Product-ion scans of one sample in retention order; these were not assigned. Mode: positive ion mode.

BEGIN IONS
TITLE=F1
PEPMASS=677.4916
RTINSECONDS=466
184.0750 1
337.1078 7
338.1111 1
365.1408 16
366.1434 3
631.4011 1
675.4747 1
677.4907 100
END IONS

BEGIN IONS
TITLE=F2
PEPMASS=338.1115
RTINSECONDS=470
81.0723 30
98.9769 80
105.0737 23
109.1038 18
116.9874 50
133.1020 16
134.9975 27
145.1036 39
158.9981 86
159.1212 40
177.0092 100
195.0172 14
338.1101 86
END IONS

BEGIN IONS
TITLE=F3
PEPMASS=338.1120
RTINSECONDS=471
81.0715 20
98.9778 52
105.0384 21
116.9870 63
119.0851 20
145.1051 28
158.9970 95
177.0096 59
338.1113 100
END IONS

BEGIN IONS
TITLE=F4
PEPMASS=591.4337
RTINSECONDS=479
411.3673 100
412.3705 32
413.3733 5
429.3780 4
589.4365 13
END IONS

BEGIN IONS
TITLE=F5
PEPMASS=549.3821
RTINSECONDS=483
103.0390 1
233.0788 1
337.1100 3
355.1907 1
376.2781 1
381.1930 1
545.3989 1
546.4112 12
547.3685 6
547.4116 5
549.3832 100
END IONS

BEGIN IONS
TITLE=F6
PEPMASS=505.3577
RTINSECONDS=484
109.1021 1
127.0402 1
133.1073 1
156.0791 1
186.0855 1
199.0968 1
215.0920 1
337.1626 1
339.2247 1
377.2023 1
465.3414 1
467.3593 1
502.3843 15
503.3421 3
503.3890 5
505.3565 100
END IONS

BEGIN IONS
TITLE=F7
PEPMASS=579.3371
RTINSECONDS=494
152.9961 8
162.9800 8
180.9913 46
181.9931 3
191.0122 3
199.0022 8
216.9921 9
219.0066 8
235.0019 31
236.0045 3
237.0533 8
244.9868 19
262.9972 100
264.0007 7
275.0697 3
281.0089 4
291.0661 3
319.0611 15
337.0690 3
375.1230 4
393.1339 5
449.1985 6
576.4207 4
577.4166 2
END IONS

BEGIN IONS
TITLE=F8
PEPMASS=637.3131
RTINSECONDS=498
147.1182 8
239.0492 5
295.1116 2
337.0267 29
338.0299 4
393.0898 37
394.0923 6
469.1208 5
525.1855 31
526.1902 8
581.2495 100
582.2527 31
583.2537 5
637.3125 36
END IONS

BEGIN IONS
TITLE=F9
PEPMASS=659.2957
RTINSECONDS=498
89.0604 1
153.0924 1
177.1367 1
391.1667 1
582.2558 1
583.2600 2
638.3293 1
639.3222 2
640.3238 1
656.4306 1
656.4641 1
657.3409 1
657.4600 17
659.2959 100
END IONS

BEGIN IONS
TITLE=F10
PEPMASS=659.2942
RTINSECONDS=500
133.0871 3
183.0959 2
337.1057 3
484.4432 3
583.2464 3
656.4185 4
656.4721 5
657.4631 41
659.2936 100
END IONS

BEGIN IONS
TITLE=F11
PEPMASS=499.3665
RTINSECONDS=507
109.1035 1
243.1213 1
496.3525 3
496.5827 2
497.3695 8
499.3655 100
END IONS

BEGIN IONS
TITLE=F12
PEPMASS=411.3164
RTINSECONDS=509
107.0891 12
121.1025 8
133.1018 8
137.1301 8
147.1177 9
149.1320 9
159.1170 11
161.1345 10
173.0990 9
175.1103 10
409.3217 11
411.3116 100
END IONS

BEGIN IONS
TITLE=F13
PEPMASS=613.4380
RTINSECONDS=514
133.1009 3
147.1188 4
153.1314 3
183.1035 4
195.1033 4
275.1096 4
277.2154 4
317.1745 19
318.1796 4
337.1103 4
397.2236 4
425.3462 5
427.3624 4
430.3819 5
610.3981 6
610.4360 5
611.3398 3
611.4155 18
611.9146 9
613.4348 100
END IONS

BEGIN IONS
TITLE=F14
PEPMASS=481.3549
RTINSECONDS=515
125.0973 3
135.0806 3
151.0725 2
339.2825 2
478.2874 3
478.3421 14
479.3388 11
481.3547 100
END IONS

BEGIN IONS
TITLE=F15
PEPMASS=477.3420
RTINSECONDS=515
163.1134 5
177.0938 5
309.2850 18
474.3309 6
475.3206 37
477.3385 100
END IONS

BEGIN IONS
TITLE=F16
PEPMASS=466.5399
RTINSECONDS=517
85.1059 1
102.0963 1
147.1186 1
163.1143 1
242.2851 2
270.3148 1
311.2988 8
312.3049 2
328.3236 3
368.3559 14
369.3574 2
463.3138 1
464.3310 2
466.5389 100
END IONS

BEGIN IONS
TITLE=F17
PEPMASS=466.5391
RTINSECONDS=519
102.0936 2
214.2542 1
242.2862 2
270.3242 1
311.2973 9
312.3017 2
328.3226 3
329.3291 1
368.3556 18
369.3561 3
464.3304 1
466.5393 100
END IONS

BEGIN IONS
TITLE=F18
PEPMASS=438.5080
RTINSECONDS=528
121.1032 2
133.1013 3
147.1221 3
173.1334 2
191.1813 3
233.1540 9
234.1538 2
242.2809 2
421.3494 2
438.5077 100
END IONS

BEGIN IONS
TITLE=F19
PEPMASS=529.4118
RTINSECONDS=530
109.1061 2
154.0874 4
155.0759 1
161.1327 1
163.1480 2
199.1459 2
203.1821 2
527.3778 3
529.4130 100
END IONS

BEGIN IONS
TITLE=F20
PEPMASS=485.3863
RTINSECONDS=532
135.1191 3
147.1154 3
163.0779 3
466.3929 11
483.3466 6
485.3857 100
END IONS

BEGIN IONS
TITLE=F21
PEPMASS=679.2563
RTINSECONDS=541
117.0935 3
337.0634 3
337.1076 50
338.1107 8
365.1385 100
366.1424 26
367.1481 3
676.4501 2
677.3998 2
677.4670 4
END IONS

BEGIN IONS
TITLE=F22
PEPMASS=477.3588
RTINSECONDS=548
95.0869 4
109.1014 4
475.3335 8
477.3592 100
END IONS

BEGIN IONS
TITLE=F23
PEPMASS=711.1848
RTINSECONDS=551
87.0469 15
99.0809 17
108.0876 66
115.0754 25
117.0930 75
133.0867 16
137.1068 31
157.1239 36
166.1274 26
175.1332 47
186.1241 20
233.1758 33
255.1620 11
331.2151 15
365.1380 100
366.1424 57
367.1426 12
389.2507 17
447.2955 17
505.3404 14
563.3790 11
621.4307 20
679.4760 15
707.4843 25
708.4083 27
708.4899 33
709.4025 15
709.5258 61
END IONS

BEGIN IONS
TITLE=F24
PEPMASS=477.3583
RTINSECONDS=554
475.3432 1
477.3590 100
END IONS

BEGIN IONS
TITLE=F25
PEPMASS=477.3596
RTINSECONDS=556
337.1062 1
475.3107 1
477.3582 100
END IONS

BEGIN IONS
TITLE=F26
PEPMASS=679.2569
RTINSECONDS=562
184.0741 24
185.0770 5
337.1064 42
338.1083 8
365.1372 100
366.1421 19
367.1467 2
677.4913 4
END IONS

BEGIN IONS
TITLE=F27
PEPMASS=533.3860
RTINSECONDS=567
223.1286 1
249.1101 1
262.2586 1
278.2469 1
282.2757 1
411.3644 1
531.3894 14
533.3843 100
END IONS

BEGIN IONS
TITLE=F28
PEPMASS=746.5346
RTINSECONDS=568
81.0320 8
99.0819 10
108.0866 8
115.0770 31
117.0925 62
157.1060 21
175.1342 34
184.0729 100
186.1255 16
233.1745 19
331.2136 13
389.2546 41
445.2791 12
447.3008 42
448.2971 9
505.3390 38
563.3822 26
564.3790 9
603.5377 16
604.5406 11
619.4092 9
621.4213 20
677.4507 9
679.4664 20
737.5081 24
743.5405 20
744.5317 11
746.5428 16
END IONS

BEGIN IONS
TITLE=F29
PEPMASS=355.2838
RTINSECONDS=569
353.2184 5
355.2844 100
END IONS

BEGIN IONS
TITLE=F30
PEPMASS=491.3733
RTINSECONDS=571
133.1012 5
161.0981 9
189.0934 6
191.1096 4
209.1163 13
376.2189 5
488.3677 7
489.3605 5
491.3753 100
END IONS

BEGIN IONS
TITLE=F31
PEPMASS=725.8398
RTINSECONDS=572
99.0812 3
117.0921 9
157.1058 4
186.1265 5
215.1463 3
313.1996 3
351.2244 3
380.2462 8
389.2539 6
409.2693 6
438.2926 9
438.7893 4
447.2953 8
467.3105 5
467.8142 6
496.3330 6
496.8335 3
505.3385 5
525.3597 7
554.3817 5
563.3818 6
583.3946 3
621.4212 7
622.4279 3
679.4662 6
722.4868 4
723.5220 5
725.8396 100
END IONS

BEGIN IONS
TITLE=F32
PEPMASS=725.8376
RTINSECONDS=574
115.0769 4
117.0924 8
157.1045 4
175.1332 6
186.1244 5
233.1781 4
351.2253 4
361.2786 3
371.2444 3
380.2468 4
389.2531 5
409.2671 7
409.7722 5
438.2901 12
438.7942 5
447.2962 7
467.3145 8
496.3293 7
496.8415 4
505.3374 6
554.3709 5
563.3802 4
621.4218 5
641.4435 3
679.4606 5
722.4908 5
723.5181 4
725.8398 100
END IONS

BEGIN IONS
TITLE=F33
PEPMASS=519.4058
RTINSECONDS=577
184.0737 5
233.1161 6
261.1470 9
263.1625 7
319.2264 26
320.2283 10
517.3843 22
519.4067 100
END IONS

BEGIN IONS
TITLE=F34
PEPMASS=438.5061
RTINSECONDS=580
109.1009 3
438.5049 100
END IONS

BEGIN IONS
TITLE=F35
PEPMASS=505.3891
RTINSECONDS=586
503.4060 2
505.3900 100
END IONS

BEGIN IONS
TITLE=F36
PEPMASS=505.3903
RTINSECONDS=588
502.4352 2
503.3564 2
505.3906 100
END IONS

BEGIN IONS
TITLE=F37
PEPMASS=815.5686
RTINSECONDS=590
117.0920 6
157.1049 4
157.1231 2
175.1336 4
184.0742 2
186.1245 4
215.1487 2
233.1767 3
273.1861 3
331.2128 2
389.2526 6
390.2551 2
447.2949 7
448.2939 2
505.3344 6
506.3476 2
561.3589 2
563.3777 6
619.4111 2
621.4249 5
622.4238 3
634.5795 3
652.5915 2
679.4663 4
737.5092 4
795.5579 2
813.6068 2
815.5690 100
END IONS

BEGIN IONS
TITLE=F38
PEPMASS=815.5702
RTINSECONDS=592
99.0819 2
117.0913 5
157.1032 2
157.1245 1
175.1332 3
186.1245 5
215.1477 2
233.1762 3
273.1849 1
313.2009 2
331.2099 1
371.2383 2
389.2533 5
447.2925 5
505.3405 5
506.3505 1
563.3831 5
564.3785 1
621.4246 5
634.5788 2
652.5991 2
679.4624 3
680.4655 1
737.4975 3
738.5039 1
795.5496 3
796.5442 1
815.5682 100
END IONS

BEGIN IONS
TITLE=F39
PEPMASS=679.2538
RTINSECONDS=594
184.0774 2
337.1060 46
338.1075 10
365.1382 100
366.1428 23
676.4752 2
677.4751 4
END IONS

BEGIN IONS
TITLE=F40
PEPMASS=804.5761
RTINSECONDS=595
99.0820 12
108.0866 10
115.0761 24
117.0911 40
157.1220 11
175.1328 39
186.1232 9
233.1731 23
313.1972 14
331.2097 9
389.2527 31
390.2578 11
409.2713 12
447.2956 38
505.3364 38
525.3480 9
561.3654 14
563.3781 28
583.3919 12
621.4247 23
679.4612 20
680.4648 13
737.5126 16
795.5414 12
800.5415 11
801.0548 20
801.5429 28
802.8909 100
END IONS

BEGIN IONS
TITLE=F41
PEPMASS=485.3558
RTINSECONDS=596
95.0857 10
109.1033 24
148.9775 7
166.9856 6
173.0103 12
183.1750 23
189.0053 11
191.0163 13
200.1975 10
201.0887 100
202.0916 8
203.0233 10
205.0150 10
229.0713 8
257.2119 63
258.2142 8
266.2880 8
271.1202 6
284.2963 27
319.1390 7
331.1445 7
349.1550 48
350.1537 11
351.1501 19
439.3811 13
466.4630 9
467.4806 7
483.3804 7
END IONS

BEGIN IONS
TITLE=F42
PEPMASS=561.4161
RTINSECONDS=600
262.2528 1
275.1241 4
277.1421 1
282.2796 1
558.4496 1
559.3382 1
559.4040 7
561.4160 100
END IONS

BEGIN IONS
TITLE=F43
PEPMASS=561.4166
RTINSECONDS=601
109.1026 2
275.1276 7
275.1648 3
277.1371 2
282.2832 2
310.3150 2
559.4022 10
561.4162 100
END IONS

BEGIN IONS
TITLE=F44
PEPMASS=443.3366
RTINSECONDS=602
85.0289 3
133.1023 4
159.1161 3
255.2108 6
315.0992 9
389.1722 10
440.5087 4
441.3206 10
443.3362 100
END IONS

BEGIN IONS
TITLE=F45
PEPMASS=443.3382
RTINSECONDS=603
95.0857 3
145.1007 3
175.1487 3
179.0702 9
315.1008 7
333.1179 3
389.1710 6
440.5195 5
441.3239 7
443.3362 100
END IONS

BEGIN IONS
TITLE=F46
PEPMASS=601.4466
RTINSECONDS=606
315.1560 4
317.1738 100
318.1764 16
319.1779 3
319.2229 3
411.3669 4
598.4761 3
599.4363 4
599.4848 2
601.4481 38
END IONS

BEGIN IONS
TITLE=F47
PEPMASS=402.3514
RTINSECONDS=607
108.0565 7
109.0646 5
111.1154 3
115.9627 2
116.9721 4
117.9607 6
119.0861 2
121.0666 7
121.0990 2
136.0519 34
137.0600 100
138.0678 40
139.0759 2
149.0598 7
149.0950 3
150.0669 10
151.0782 2
163.0737 9
177.0920 72
178.0947 11
191.1060 6
399.3089 12
400.3100 17
402.3531 47
END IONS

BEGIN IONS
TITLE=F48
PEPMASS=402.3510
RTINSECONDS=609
105.0345 9
109.0669 6
115.9632 6
117.9592 11
121.0689 6
133.9732 9
136.0529 39
137.0596 100
138.0681 23
139.0731 11
150.0670 18
151.0725 8
163.0740 14
177.0915 68
178.0945 6
191.1009 6
399.3126 36
400.3120 47
402.3516 52
END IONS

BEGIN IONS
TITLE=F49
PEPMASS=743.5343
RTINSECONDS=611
115.0759 53
117.0927 85
157.1230 46
175.1335 81
186.1241 69
203.0938 38
215.1452 38
233.1747 52
351.2297 43
380.2482 63
389.2519 58
409.2688 79
409.7711 36
438.2934 100
438.7813 47
447.2917 89
467.3117 83
467.8119 39
496.3360 64
496.8292 44
505.3369 54
525.3517 67
554.3779 58
563.3796 55
621.4240 80
679.4641 83
737.5155 62
738.5169 38
END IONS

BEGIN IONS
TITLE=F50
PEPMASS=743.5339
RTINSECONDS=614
99.0821 51
108.0868 40
117.0923 44
157.1229 73
175.1329 91
186.1245 52
215.1461 43
232.1149 49
261.1342 41
380.2511 77
389.2531 78
390.2555 40
409.2704 75
409.7749 42
438.2907 98
438.7892 62
447.2944 62
467.3141 77
467.8133 71
496.3339 78
496.8312 38
505.3372 57
525.3550 53
563.3802 75
621.4199 78
622.4205 44
679.4611 100
737.5097 99
END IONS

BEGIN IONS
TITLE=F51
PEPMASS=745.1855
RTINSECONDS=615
87.0447 4
115.0765 4
117.0917 8
175.1326 9
186.1249 5
203.0940 4
380.2428 5
389.2495 7
409.2690 8
409.7746 5
438.2910 10
438.7911 5
447.2944 10
448.3017 4
467.3100 12
467.8124 6
496.3402 9
496.8417 7
505.3362 8
554.3744 7
563.3794 7
621.4230 8
622.4235 4
679.4676 9
680.4582 4
737.5090 14
738.5112 4
745.1861 100
END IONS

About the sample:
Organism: Homo sapiens
MS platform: maXis
Preparation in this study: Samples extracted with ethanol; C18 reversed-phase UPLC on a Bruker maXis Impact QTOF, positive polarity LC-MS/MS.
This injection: material: oral cavity swab; clinical group: healthy late preterm infant; method: C18 RP-UPLC maXis Impact positive mode
